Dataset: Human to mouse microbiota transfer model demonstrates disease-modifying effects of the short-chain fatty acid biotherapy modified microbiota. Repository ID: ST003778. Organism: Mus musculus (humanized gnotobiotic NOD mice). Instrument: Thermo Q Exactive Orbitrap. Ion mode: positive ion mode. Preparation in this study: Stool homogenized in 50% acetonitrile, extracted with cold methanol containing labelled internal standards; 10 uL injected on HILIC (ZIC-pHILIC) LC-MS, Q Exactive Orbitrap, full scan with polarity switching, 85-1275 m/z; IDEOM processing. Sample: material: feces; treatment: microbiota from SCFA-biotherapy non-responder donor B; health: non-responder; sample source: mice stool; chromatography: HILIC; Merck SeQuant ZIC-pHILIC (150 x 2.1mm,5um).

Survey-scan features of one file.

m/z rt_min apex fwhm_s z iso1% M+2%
141.1139 2.61 1.2e6 110 - - -
121.0651 2.88 2.1e6 35 1 7 -
568.4955 3.05 1.3e6 19 - - -
672.4990 3.05 1.1e6 18 1 57 -
884.5454 3.07 2.0e6 14 1 60 30
716.5233 3.07 1.2e6 25 - - -
740.5188 3.11 1.7e6 20 1 55 -
592.4960 3.11 1.4e6 18 1 43 -
641.5126 3.11 1.1e6 17 - - -
658.5419 3.13 1.6e6 20 1 49 -
554.4799 3.14 1.0e6 21 - - -
595.4924 3.16 1.8e6 30 1 30 24
594.5129 3.16 1.6e6 20 - - -
672.5532 3.16 1.3e6 16 - - -
610.1860 3.17 1.3e6 12 - - -
538.1661 3.17 1.0e6 15 1 42 -
613.5260 3.17 1.0e6 26 - - -
492.4344 3.19 1.3e6 15 - - -
704.5292 3.19 1.3e6 16 - - -
796.5959 3.20 1.4e6 30 1 52 -
650.5374 3.20 1.0e6 19 1 54 -
634.5428 3.22 4.3e6 21 1 57 -
663.4541 3.22 3.3e6 15 1 43 -
536.1671 3.22 3.1e6 12 1 51 -
612.5221 3.22 2.3e6 22 - - -
436.3224 3.22 2.1e6 13 1 28 -
624.4635 3.22 1.5e6 16 1 48 -
678.5077 3.22 1.1e6 25 - - -
569.4791 3.23 4.4e6 25 1 39 12
473.3998 3.23 2.3e6 17 1 41 -
610.5081 3.23 1.8e6 27 - - -
602.5005 3.23 1.6e6 27 - - -
591.4385 3.23 1.5e6 17 - - -
632.5278 3.23 1.4e6 14 - - -
878.5663 3.23 1.1e6 18 - - -
347.2783 3.23 1.1e6 12 - - -
622.4488 3.23 1.1e6 16 - - -
577.4823 3.25 1.9e6 25 - - -
349.2746 3.25 1.5e6 48 - - -
593.4837 3.25 1.0e6 16 - - -
739.5018 3.25 1.0e6 25 - - -
636.5573 3.26 3.0e6 20 1 36 -
593.2776 3.26 1.9e6 34 - - -
435.3477 3.26 1.7e6 41 - - -
391.2849 3.26 1.7e6 42 - - -
628.5170 3.26 1.5e6 24 1 40 40
808.5833 3.26 1.4e6 23 1 66 -
786.6003 3.26 1.4e6 24 1 54 -
460.4157 3.26 1.3e6 17 - - -
575.4679 3.26 1.2e6 29 - - -
430.3332 3.26 1.2e6 21 - - -
781.5577 3.26 1.0e6 18 - - -
806.5695 3.28 3.0e6 22 1 65 -
419.3531 3.28 2.2e6 26 1 35 -
759.5724 3.28 2.0e6 29 - - -
396.3485 3.28 1.7e6 21 - - -
730.5411 3.28 1.7e6 19 - - -
626.5009 3.28 1.5e6 14 - - -
766.5759 3.28 1.2e6 24 - - -
433.2865 3.28 1.2e6 44 - - -
394.3325 3.28 1.0e6 27 - - -
463.3795 3.29 4.9e6 30 1 40 -
411.3630 3.29 4.1e6 70 - - -
479.3738 3.29 2.7e6 34 - - -
165.0913 3.29 2.0e6 34 - - -
446.3722 3.29 1.8e6 25 - - -
467.3928 3.29 1.3e6 36 - - -
611.4890 3.29 1.0e6 7 - - -
427.3581 3.31 4.3e6 65 1 34 -
782.5701 3.31 4.1e6 25 1 59 -
792.5926 3.31 3.3e6 28 1 41 -
415.3582 3.31 2.8e6 25 - - -
784.5851 3.31 2.6e6 23 - - -
760.5852 3.31 2.6e6 26 1 57 -
497.3244 3.31 1.8e6 28 1 40 -
379.2388 3.31 1.7e6 15 - - -
496.3124 3.31 1.6e6 25 - - -
790.5732 3.31 1.5e6 23 - - -
397.3486 3.31 1.5e6 26 - - -
732.5580 3.31 1.4e6 22 - - -
447.3829 3.31 1.4e6 30 - - -
444.3509 3.31 1.3e6 15 - - -
480.4068 3.32 1.7e6 24 1 43 -
780.5511 3.32 1.7e6 19 - - -
391.3218 3.32 1.5e6 69 1 42 43
450.3953 3.32 1.4e6 19 1 39 -
417.3372 3.34 1.6e6 43 - - -
464.4110 3.34 1.5e6 19 - - -
431.3825 3.34 9.9e5 30 - - -
736.5903 3.35 5.1e6 20 - - -
422.3281 3.35 3.9e6 35 - - -
466.3899 3.35 3.4e6 31 - - -
735.5819 3.35 3.4e6 21 - - -
385.3476 3.35 2.2e6 72 - - -
460.3452 3.35 2.2e6 28 - - -
328.2341 3.35 2.1e6 16 - - -
423.3280 3.35 2.0e6 70 1 31 -
383.3322 3.35 1.9e6 55 - - -
364.2858 3.35 1.9e6 22 - - -
425.3781 3.35 1.5e6 24 - - -
311.2382 3.35 1.2e6 23 - - -
439.3226 3.35 1.1e6 27 - - -
958.6460 3.35 1.1e6 23 - - -
382.3326 3.35 1.1e6 33 - - -
377.2676 3.37 5.1e6 33 - - -
346.2762 3.37 3.6e6 15 - - -
758.5702 3.37 3.3e6 30 - - -
245.2270 3.37 3.1e6 34 - - -
396.3118 3.37 3.0e6 80 - - -
338.3424 3.37 2.4e6 26 1 31 -
339.2897 3.37 2.2e6 14 - - -
401.3427 3.37 2.1e6 62 - - -
447.3480 3.37 2.1e6 20 1 40 -
399.3632 3.37 2.0e6 75 1 25 -
733.5759 3.37 1.7e6 19 - - -
379.2854 3.37 1.6e6 17 - - -
664.4974 3.37 1.6e6 25 - - -
418.2970 3.37 1.5e6 25 - - -
405.3011 3.37 1.3e6 50 - - -
438.3798 3.37 1.2e6 24 - - -
449.3644 3.37 1.1e6 31 - - -
398.3272 3.37 1.0e6 24 - - -
403.2849 3.39 4.9e6 42 1 29 -
409.3305 3.39 2.4e6 31 - - -
264.2409 3.39 2.3e6 52 - - -
452.3738 3.39 1.7e6 69 - - -
313.2745 3.39 1.2e6 65 - - -
737.5951 3.40 2.2e6 18 1 68 -
493.2939 3.40 1.8e6 29 - - -
363.2728 3.40 1.6e6 22 - - -
477.3583 3.40 1.2e6 31 - - -
710.5761 3.40 1.0e6 17 - - -
394.2945 3.42 4.9e6 71 - - -
455.2795 3.42 2.4e6 29 - - -
431.3533 3.42 2.3e6 32 1 42 -
462.3618 3.42 2.2e6 15 - - -
151.0762 3.42 1.6e6 57 - - -
443.3182 3.42 1.6e6 48 - - -
412.3663 3.42 1.4e6 41 - - -
482.4072 3.42 1.4e6 31 - - -
480.3755 3.42 1.3e6 44 - - -
785.5899 3.42 1.1e6 26 - - -
524.3968 3.42 1.1e6 8 - - -
459.3479 3.43 2.5e6 35 - - -
443.3528 3.43 2.1e6 66 - - -
485.2888 3.43 2.0e6 29 1 41 -
461.3645 3.43 1.9e6 47 - - -
467.2772 3.43 1.8e6 24 - - -
365.2692 3.43 1.3e6 31 - - -
425.2673 3.43 1.1e6 19 - - -
329.2497 3.45 2.9e6 34 - - -
319.2270 3.45 1.7e6 36 - - -
511.3031 3.45 1.6e6 25 - - -
336.2545 3.45 1.2e6 21 - - -
397.2159 3.45 1.1e6 21 - - -
163.1486 3.45 1.0e6 33 - - -
411.1953 3.48 2.5e6 18 - - -
395.2977 3.48 1.3e6 54 - - -
836.6582 3.48 1.3e6 24 1 80 -
411.3271 3.48 1.3e6 75 - - -
518.3296 3.48 1.2e6 12 3 113 -
296.2310 3.49 5.0e6 27 - - -
265.2535 3.49 3.5e6 22 1 19 -
354.2726 3.49 3.3e6 69 - - -
469.2941 3.49 3.2e6 33 1 33 -
380.1901 3.49 2.4e6 18 - - -
380.2809 3.49 1.5e6 42 - - -
298.2742 3.49 1.5e6 22 - - -
838.6713 3.49 1.3e6 17 - - -
203.1437 3.49 1.1e6 35 - - -
425.3064 3.49 1.1e6 46 - - -
525.3091 3.49 1.1e6 21 - - -
644.5147 3.49 1.1e6 34 - - -
429.3392 3.49 1.0e6 19 - - -
328.3218 3.49 1.0e6 20 - - -
382.2052 3.49 1.0e6 13 - - -
231.1385 3.51 4.9e6 21 1 20 -
301.2168 3.51 2.7e6 24 1 25 -
573.4031 3.51 1.6e6 27 - - -
849.4751 3.51 1.4e6 25 1 63 -
547.6816 3.51 1.1e6 19 - - -
461.3279 3.51 1.0e6 46 - - -
378.2659 3.52 3.4e6 30 - - -
282.2519 3.52 2.7e6 43 - - -
321.2428 3.52 2.4e6 66 - - -
325.2380 3.52 2.1e6 19 - - -
315.2713 3.52 2.1e6 31 - - -
326.3063 3.52 2.1e6 65 - - -
325.2937 3.52 1.8e6 67 - - -
696.3114 3.52 1.6e6 47 - - -
642.4968 3.52 1.5e6 20 - - -
389.3083 3.52 1.4e6 61 - - -
366.1739 3.52 1.3e6 16 - - -
567.3188 3.52 1.2e6 26 - - -
746.9664 3.52 1.2e6 30 - - -
549.2511 3.52 1.1e6 38 - - -
436.3071 3.52 1.0e6 10 - - -
387.2170 3.52 1.0e6 43 - - -
650.4766 3.52 1.0e6 27 - - -
311.2223 3.54 5.0e6 33 - - -
